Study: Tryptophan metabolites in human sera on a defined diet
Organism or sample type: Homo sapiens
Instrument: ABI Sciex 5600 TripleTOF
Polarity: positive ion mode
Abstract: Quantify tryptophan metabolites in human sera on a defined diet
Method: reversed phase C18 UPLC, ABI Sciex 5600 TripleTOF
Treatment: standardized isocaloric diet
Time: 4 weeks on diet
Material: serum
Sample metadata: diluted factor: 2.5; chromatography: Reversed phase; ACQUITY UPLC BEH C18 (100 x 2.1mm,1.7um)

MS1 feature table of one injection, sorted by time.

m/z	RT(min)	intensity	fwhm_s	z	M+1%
132.114	5.41	5.2e2	11	-	-
142.100	5.41	3.3e2	7	-	-
243.150	5.41	3.2e2	18	-	-
105.080	5.41	2.9e2	14	-	-
215.048	5.41	2.7e2	11	-	-
267.212	5.41	2.6e2	11	-	-
86.103	5.41	2.6e2	25	-	-
145.064	5.41	2.5e2	21	-	-
283.150	5.41	1.8e2	18	-	-
372.147	5.41	1.7e2	11	-	-
81.076	5.41	1.5e2	30	-	-
141.999	5.41	1.2e2	9	-	-
289.197	5.45	6.3e2	21	-	-
80.055	5.45	4.3e2	37	-	-
84.003	5.45	2.0e2	37	-	-
85.001	5.45	9.0e1	46	-	-
371.363	5.45	8.0e1	46	-	-
132.975	5.45	7.7e1	14	-	-
193.106	5.45	6.6e1	18	-	-
68.016	5.52	1.2e3	34	-	-
55.937	5.52	4.0e2	23	-	-
72.942	5.52	3.7e2	110	-	-
71.934	5.52	3.2e2	177	-	-
69.999	5.52	3.1e2	55	-	-
55.011	5.52	2.7e2	37	-	-
70.996	5.52	1.2e2	37	-	-
245.916	5.52	9.5e1	21	-	-
184.117	5.52	8.1e1	16	-	-
150.042	5.52	6.6e1	34	-	-
187.979	5.52	6.6e1	21	-	-
91.512	5.56	1.3e2	28	-	-
107.095	5.60	1.2e3	14	-	-
79.060	5.60	2.7e2	21	-	-
93.078	5.60	1.5e2	21	-	-
94.073	5.60	1.2e2	46	-	-
100.120	5.60	8.8e1	37	-	-
270.312	5.64	4.9e2	11	-	-
142.978	5.64	4.0e2	11	-	-
145.969	5.64	3.6e2	11	-	-
117.970	5.64	3.4e2	34	-	-
172.994	5.64	3.4e2	18	-	-
152.086	5.64	2.8e2	9	-	-
108.970	5.64	2.3e2	11	-	-
351.348	5.64	2.1e2	14	-	-
131.964	5.64	8.6e1	32	-	-
119.968	5.64	8.2e1	32	-	-
87.050	5.64	7.0e1	18	-	-
162.015	5.68	8.4e1	99	-	-
355.153	5.68	7.4e1	34	-	-
157.982	5.71	4.0e2	25	-	-
167.124	5.71	2.7e2	14	-	-
371.150	5.71	2.6e2	16	-	-
234.010	5.71	2.5e2	25	-	-
195.108	5.71	2.1e2	21	-	-
182.981	5.71	1.9e2	14	-	-
171.098	5.71	1.8e2	23	-	-
209.141	5.71	1.7e2	7	-	-
243.914	5.71	1.7e2	25	-	-
186.130	5.71	1.6e2	9	-	-
110.970	5.71	1.6e2	80	-	-
195.142	5.71	1.6e2	9	-	-
241.914	5.71	1.4e2	14	-	-
267.155	5.71	1.4e2	25	-	-
355.117	5.71	1.4e2	28	-	-
218.954	5.71	1.3e2	37	-	-
188.110	5.71	1.3e2	18	-	-
172.010	5.71	1.2e2	97	-	-
131.130	5.71	1.1e2	23	-	-
215.998	5.71	1.1e2	32	-	-
246.891	5.71	1.1e2	18	-	-
136.075	5.75	5.6e2	14	-	-
213.133	5.75	2.6e2	21	-	-
74.065	5.75	7.1e1	46	-	-
83.946	5.75	6.5e1	62	-	-
139.125	5.79	2.0e2	30	-	-
90.514	5.79	1.7e2	62	-	-
144.081	5.79	1.7e2	7	-	-
167.092	5.79	1.5e2	14	-	-
128.120	5.79	1.4e2	9	-	-
179.089	5.79	7.5e1	28	-	-
259.181	5.83	3.1e2	21	-	-
87.950	5.83	1.2e2	113	-	-
200.095	5.83	9.2e1	90	-	-
157.113	5.83	6.7e1	18	-	-
333.230	5.87	1.1e3	16	-	-
241.132	5.87	1.0e3	18	-	-
151.091	5.87	8.0e2	12	-	-
183.123	5.87	6.7e2	11	-	-
126.973	5.87	5.1e2	14	-	-
131.980	5.87	4.9e2	12	-	-
140.105	5.87	4.8e2	9	-	-
181.104	5.87	4.7e2	9	-	-
94.973	5.87	3.7e2	41	-	-
225.985	5.87	3.6e2	16	-	-
203.076	5.87	3.3e2	16	-	-
141.002	5.87	3.2e2	9	-	-
313.184	5.87	2.7e2	25	-	-
140.084	5.87	2.6e2	23	-	-
124.098	5.87	2.2e2	57	-	-
234.118	5.87	2.1e2	21	-	-
209.141	5.87	2.1e2	12	-	-
103.966	5.87	1.7e2	23	-	-
121.076	5.87	1.7e2	25	-	-
98.068	5.87	1.6e2	30	-	-
100.941	5.87	1.5e2	37	-	-
193.106	5.87	1.5e2	41	-	-
138.070	5.87	1.4e2	16	-	-
84.952	5.87	1.3e2	23	-	-
125.997	5.87	1.3e2	37	-	-
133.041	5.87	1.1e2	23	-	-
212.906	5.87	1.0e2	18	-	-
102.962	5.87	9.9e1	32	-	-
197.137	5.87	9.8e1	14	-	-
143.048	5.87	8.4e1	32	-	-
237.197	5.94	2.3e2	18	-	-
311.245	5.94	2.3e2	12	-	-
283.150	5.94	2.2e2	18	-	-
358.249	5.94	1.4e2	21	-	-
165.108	5.94	1.3e2	14	-	-
336.170	5.94	1.0e2	34	-	-
197.102	5.98	3.4e2	18	-	-
111.090	5.98	2.6e2	18	-	-
176.089	5.98	2.5e2	14	-	-
139.088	5.98	1.8e2	9	-	-
83.092	5.98	1.7e2	21	-	-
185.135	5.98	1.4e2	14	-	-
217.885	5.98	1.3e2	23	-	-
201.031	5.98	1.2e2	25	-	-
126.067	5.98	1.0e2	57	-	-
148.950	5.98	8.0e1	37	-	-
109.074	5.98	7.9e1	57	-	-
167.935	6.02	1.8e2	25	-	-
217.216	6.02	1.2e2	11	-	-
175.058	6.02	9.5e1	21	-	-
219.924	6.02	9.3e1	28	-	-
140.988	6.02	7.7e1	16	-	-
102.021	6.02	7.6e1	51	-	-
83.056	6.02	6.6e1	32	-	-
212.149	6.06	7.3e2	9	1	22
279.127	6.06	1.6e2	28	-	-
140.002	6.06	1.2e2	85	-	-
111.973	6.06	8.5e1	39	-	-
271.082	6.10	4.7e2	18	-	-
179.126	6.10	4.3e2	9	-	-
137.109	6.10	3.6e2	14	-	-
91.062	6.10	2.8e2	14	-	-
347.213	6.10	2.5e2	11	-	-
225.284	6.10	2.2e2	9	-	-
392.336	6.10	2.1e2	14	-	-
184.905	6.10	1.6e2	21	-	-
81.075	6.10	1.6e2	18	-	-
207.124	6.10	1.6e2	30	-	-
235.196	6.10	1.6e2	60	-	-
132.977	6.10	1.6e2	14	-	-
158.019	6.10	1.5e2	69	-	-
275.920	6.10	1.4e2	28	-	-
174.131	6.10	1.3e2	21	-	-
327.120	6.10	1.3e2	21	-	-
127.088	6.10	1.2e2	14	-	-
135.057	6.10	1.1e2	34	-	-
141.081	6.10	1.0e2	23	-	-
384.351	6.10	8.6e1	12	-	-
185.113	6.10	7.7e1	30	-	-
235.122	6.10	7.0e1	23	-	-
256.116	6.14	4.8e2	7	-	-
119.097	6.14	3.5e2	14	-	-
136.126	6.14	1.2e2	18	-	-
196.934	6.14	8.2e1	76	-	-
186.241	6.17	8.8e2	9	-	-
125.072	6.17	4.7e2	16	-	-
183.120	6.17	3.0e2	21	-	-
223.122	6.17	2.4e2	18	-	-
318.078	6.17	2.2e2	16	-	-
301.199	6.17	1.8e2	9	-	-
465.504	6.17	1.4e2	21	-	-
237.138	6.17	1.3e2	18	-	-
209.143	6.17	1.2e2	12	-	-
371.363	6.17	1.0e2	28	-	-
181.951	6.17	7.7e1	51	-	-
125.108	6.21	2.2e2	12	-	-
253.209	6.21	7.0e1	37	-	-
287.238	6.25	4.8e2	11	-	-
205.110	6.25	3.2e2	34	-	-
139.089	6.25	2.3e2	11	-	-
310.214	6.25	1.9e2	16	-	-
185.006	6.25	1.4e2	37	-	-
155.018	6.25	1.4e2	41	-	-
223.932	6.25	1.4e2	16	-	-
154.103	6.25	1.3e2	23	-	-
120.092	6.29	4.8e2	9	-	-
377.261	6.29	4.0e2	7	1	39
166.104	6.29	3.6e2	14	-	-
208.120	6.29	3.5e2	11	-	-
171.119	6.29	2.3e2	48	-	-
281.230	6.29	1.9e2	16	-	-
355.276	6.29	1.8e2	11	-	-
243.048	6.29	1.5e2	18	-	-
269.172	6.29	7.9e1	16	-	-
303.216	6.33	4.1e2	18	-	-
252.186	6.37	4.3e2	16	-	-
